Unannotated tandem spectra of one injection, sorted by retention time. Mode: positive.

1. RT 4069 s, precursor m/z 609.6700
  {591.6242, 100}
  {300.3261, 82}
  {355.0698, 58}
  {301.3284, 45}
  {296.3308, 36}
  {297.3340, 21}
  {270.3159, 19}
  {221.0848, 17}
  {563.5921, 17}
  {352.3951, 13}
  {590.6679, 11}
  {285.0074, 11}
  {299.0604, 9}
  {587.6147, 9}
  {281.0503, 8}
  {554.5825, 8}
  {169.8860, 8}
  {481.4414, 8}
  {223.8410, 8}
  {185.9757, 8}
  {225.0054, 8}
  {360.8461, 8}

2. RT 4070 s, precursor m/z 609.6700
  {591.8218, 100}
  {355.2480, 58}
  {590.8486, 47}
  {592.8628, 26}
  {563.8727, 15}
  {553.7960, 6}
  {221.1835, 4}

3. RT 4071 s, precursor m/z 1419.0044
  {861.1736, 100}
  {846.0283, 98}
  {1386.7206, 88}
  {1403.5382, 82}
  {1032.0817, 71}
  {833.9821, 69}
  {871.8917, 67}
  {673.6202, 56}
  {1060.4705, 53}
  {818.9457, 52}
  {809.8269, 51}
  {1396.8015, 48}
  {1196.5493, 48}
  {1360.6744, 47}
  {1334.1759, 44}
  {1402.5996, 44}
  {1155.3108, 43}
  {1300.0155, 43}
  {1347.5713, 42}
  {853.7349, 42}
  {763.7827, 41}
  {693.0229, 41}

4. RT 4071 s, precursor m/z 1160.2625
  {608.6683, 100}
  {552.6066, 80}
  {296.3309, 32}
  {300.3254, 27}
  {607.6550, 10}
  {557.4425, 10}
  {534.5961, 6}
  {352.3936, 6}
  {590.6665, 6}
  {553.6095, 5}

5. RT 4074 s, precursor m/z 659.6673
  {641.8745, 100}
  {640.9540, 12}
  {603.8076, 12}
  {623.8596, 11}
  {477.6580, 9}
  {463.5605, 8}
  {601.8376, 8}
  {505.6965, 8}
  {519.7128, 8}
  {613.9377, 7}
  {533.7526, 7}
  {642.9459, 6}
  {491.6751, 6}
  {575.8725, 6}
  {323.3788, 6}
  {295.3609, 6}
  {571.8136, 6}
  {547.7928, 5}
  {589.8330, 5}
  {561.8281, 4}
  {281.3112, 4}
  {543.7391, 4}

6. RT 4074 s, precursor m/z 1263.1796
  {1245.3889, 100}
  {552.8906, 77}
  {711.0070, 63}
  {702.0665, 47}
  {712.0443, 46}
  {678.6974, 45}
  {702.7991, 44}
  {553.9042, 40}
  {658.7999, 40}
  {660.6879, 39}
  {603.8127, 32}
  {659.8201, 31}
  {1205.6104, 29}
  {686.7483, 23}
  {710.0029, 23}
  {685.6857, 20}
  {704.7712, 19}
  {1107.4186, 19}
  {1131.4142, 19}
  {703.8768, 18}
  {657.6523, 18}
  {835.2415, 17}

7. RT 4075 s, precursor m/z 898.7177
  {476.5657, 100}
  {184.1187, 91}
  {881.1234, 84}
  {880.1434, 64}
  {613.7502, 51}
  {614.7388, 35}
  {477.5626, 29}
  {785.9166, 28}
  {502.7062, 25}
  {713.8619, 23}
  {839.1490, 20}
  {786.9200, 18}
  {615.6517, 17}
  {838.3126, 13}
  {882.1073, 12}
  {853.1721, 9}
  {364.4218, 9}
  {842.0743, 9}
  {840.1208, 8}
  {863.0677, 8}
  {616.7999, 8}
  {841.0460, 8}

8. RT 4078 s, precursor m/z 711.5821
  {599.4584, 100}
  {655.5208, 33}
  {543.3956, 11}
  {695.6807, 7}
  {711.5901, 6}

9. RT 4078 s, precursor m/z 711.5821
  {655.7468, 100}
  {599.7205, 9}
  {695.9302, 6}
  {693.9149, 5}
  {656.5875, 4}
  {696.9182, 4}

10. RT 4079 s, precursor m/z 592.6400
  {574.8084, 100}
  {562.7678, 36}
  {575.7870, 31}
  {494.7181, 29}
  {573.8142, 15}
  {546.8537, 14}

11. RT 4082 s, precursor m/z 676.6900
  {658.9667, 100}
  {659.9281, 65}
  {657.9535, 28}
  {648.9811, 16}
  {644.9974, 15}
  {620.8893, 11}
  {641.9111, 9}
  {292.3352, 7}
  {644.0609, 6}
  {640.9307, 6}
  {619.8558, 4}
  {618.8683, 4}
  {631.0045, 4}
  {616.8574, 4}

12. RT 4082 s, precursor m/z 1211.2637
  {1193.3191, 100}
  {624.6578, 100}
  {626.6844, 90}
  {625.7351, 75}
  {650.7506, 56}
  {623.6573, 52}
  {649.6951, 41}
  {873.1152, 38}
  {608.6439, 36}
  {621.7355, 36}
  {610.8351, 25}
  {622.6816, 23}
  {609.6615, 21}
  {600.6522, 21}
  {651.7021, 19}
  {596.6141, 18}
  {582.6239, 17}
  {598.8054, 17}
  {604.7473, 16}
  {599.8218, 15}
  {1155.3948, 15}
  {1177.5477, 13}

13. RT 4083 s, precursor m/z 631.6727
  {613.8934, 100}
  {599.8901, 40}
  {612.9766, 11}
  {614.8650, 10}
  {518.8893, 8}
  {573.8336, 7}
  {595.8589, 5}
  {575.8809, 5}
  {571.8060, 5}
  {519.7549, 5}
  {603.9373, 4}
  {557.8671, 4}

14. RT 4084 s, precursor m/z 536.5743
  {536.5726, 100}
  {297.3347, 5}
  {296.3313, 4}

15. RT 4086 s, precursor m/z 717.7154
  {661.8806, 100}
  {699.9822, 99}
  {699.0062, 35}
  {660.8879, 22}
  {671.9817, 11}
  {700.9677, 10}
  {576.7628, 9}
  {659.9418, 8}
  {681.9786, 8}
  {657.9637, 7}
  {685.9852, 6}
  {685.0042, 5}
  {658.9412, 5}

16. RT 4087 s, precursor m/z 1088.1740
  {501.5789, 100}
  {502.5879, 16}
  {536.8770, 11}
  {552.8973, 10}
  {1070.2324, 10}

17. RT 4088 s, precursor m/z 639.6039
  {621.8772, 100}
  {173.1796, 53}
  {620.9252, 37}
  {622.8082, 25}
  {604.9409, 14}
  {437.7678, 11}
  {426.6927, 11}
  {436.7291, 10}

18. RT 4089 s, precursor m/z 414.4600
  {359.1668, 100}
  {339.6762, 35}
  {340.6568, 23}
  {359.9062, 13}

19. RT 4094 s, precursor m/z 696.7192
  {678.9493, 100}
  {440.7223, 21}
  {679.9634, 16}
  {638.8184, 10}
  {639.9342, 9}
  {663.0519, 8}
  {408.6751, 8}
  {677.9957, 8}
  {454.6743, 6}
  {427.5002, 6}
  {660.9157, 5}
  {394.6998, 4}
  {661.9128, 4}

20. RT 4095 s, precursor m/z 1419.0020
  {1359.4237, 100}
  {815.8132, 85}
  {1400.7445, 55}
  {831.1565, 47}
  {793.3715, 46}
  {814.0320, 42}
  {1387.4176, 40}
  {871.8944, 40}
  {831.9806, 36}
  {1321.2294, 35}
  {854.8043, 34}
  {867.2816, 33}
  {807.7141, 32}
  {1164.1567, 30}
  {1188.4077, 29}
  {1296.1329, 28}
  {1317.6439, 28}
  {832.8700, 26}
  {978.3151, 26}
  {964.1377, 26}
  {606.6802, 26}
  {857.9115, 25}

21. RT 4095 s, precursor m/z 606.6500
  {588.8088, 100}
  {589.7513, 18}
  {587.8362, 17}
  {548.8304, 16}
  {574.8505, 7}
  {556.7657, 6}
  {564.8160, 5}
  {532.8030, 5}
  {508.7230, 5}
  {570.8484, 5}
  {547.6993, 4}

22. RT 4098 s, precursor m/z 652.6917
  {634.9165, 100}
  {231.2456, 30}
  {616.8671, 27}
  {635.8789, 24}
  {633.9725, 21}
  {596.8094, 20}
  {592.8097, 16}
  {606.8793, 14}
  {232.2371, 13}
  {273.2905, 8}
  {590.8114, 7}

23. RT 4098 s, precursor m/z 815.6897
  {519.6537, 100}
  {545.6637, 91}
  {799.9619, 90}
  {573.7047, 86}
  {799.1547, 43}
  {547.6981, 36}
  {631.7630, 29}
  {781.8538, 21}
  {184.1471, 14}
  {575.7321, 13}
  {798.1000, 12}
  {517.6569, 10}
  {546.7004, 8}
  {601.7385, 7}
  {493.7196, 5}
  {599.7951, 5}
  {521.6445, 5}
  {760.9504, 5}

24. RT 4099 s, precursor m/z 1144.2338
  {592.8440, 100}
  {552.7920, 40}
  {557.6947, 39}
  {1126.4039, 21}
  {583.6417, 18}
  {539.5980, 15}
  {541.6669, 13}
  {540.6448, 11}
  {556.6223, 9}
  {585.7314, 9}
  {487.5592, 9}
  {566.7803, 8}
  {578.8661, 8}
  {555.5898, 7}
  {567.5818, 7}
  {569.7363, 7}
  {1084.3782, 6}
  {568.6393, 5}
  {582.7189, 5}
  {558.7643, 5}
  {1046.4506, 5}
  {515.7188, 5}

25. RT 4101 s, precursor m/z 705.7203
  {687.9726, 100}
  {686.9952, 30}
  {688.9844, 13}
  {670.0670, 8}
  {647.9704, 7}
  {674.0119, 7}
  {678.0936, 6}
  {645.9641, 6}
  {646.9966, 5}

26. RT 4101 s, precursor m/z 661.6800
  {643.8828, 100}
  {605.7634, 28}
  {625.8256, 17}
  {643.0264, 10}
  {644.8945, 7}
  {603.8186, 5}

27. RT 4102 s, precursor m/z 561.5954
  {543.7842, 100}
  {435.6656, 15}
  {542.7930, 13}
  {463.6645, 12}
  {477.6889, 12}
  {379.6580, 12}
  {449.6823, 11}
  {505.7742, 11}
  {491.7463, 10}
  {544.6682, 8}
  {338.6571, 7}
  {525.7720, 5}
  {503.7540, 5}

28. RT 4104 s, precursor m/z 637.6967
  {619.6554, 100}
  {605.6457, 11}
  {371.4087, 11}
  {315.3450, 11}
  {314.3418, 9}
  {618.6887, 8}
  {581.6024, 7}
  {554.6100, 7}
  {97.1011, 7}
  {267.2685, 6}
  {310.3119, 5}
  {297.3349, 5}
  {268.2734, 5}
  {324.3599, 5}
  {95.0860, 5}
  {323.3295, 5}
  {352.3966, 5}
  {591.6260, 5}
  {111.1169, 5}
  {338.3505, 5}
  {381.4319, 4}
  {370.4027, 4}

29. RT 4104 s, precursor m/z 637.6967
  {619.8845, 100}
  {620.8994, 18}
  {605.9643, 12}
  {581.6456, 11}
  {618.9705, 11}
  {607.9388, 7}
  {609.9136, 6}
  {602.9182, 4}

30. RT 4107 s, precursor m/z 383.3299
  {157.2059, 100}
  {327.2328, 39}
  {187.2150, 20}
  {131.1531, 20}
  {123.0362, 17}
  {219.1572, 15}
  {111.0048, 12}
  {143.1254, 12}

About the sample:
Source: Homo sapiens
Instrument: LTQ Orbitrap Velos
Method: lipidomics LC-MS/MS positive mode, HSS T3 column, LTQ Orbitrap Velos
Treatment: mock infection
Material: primary human airway epithelial cells
Time: 36 h
Project: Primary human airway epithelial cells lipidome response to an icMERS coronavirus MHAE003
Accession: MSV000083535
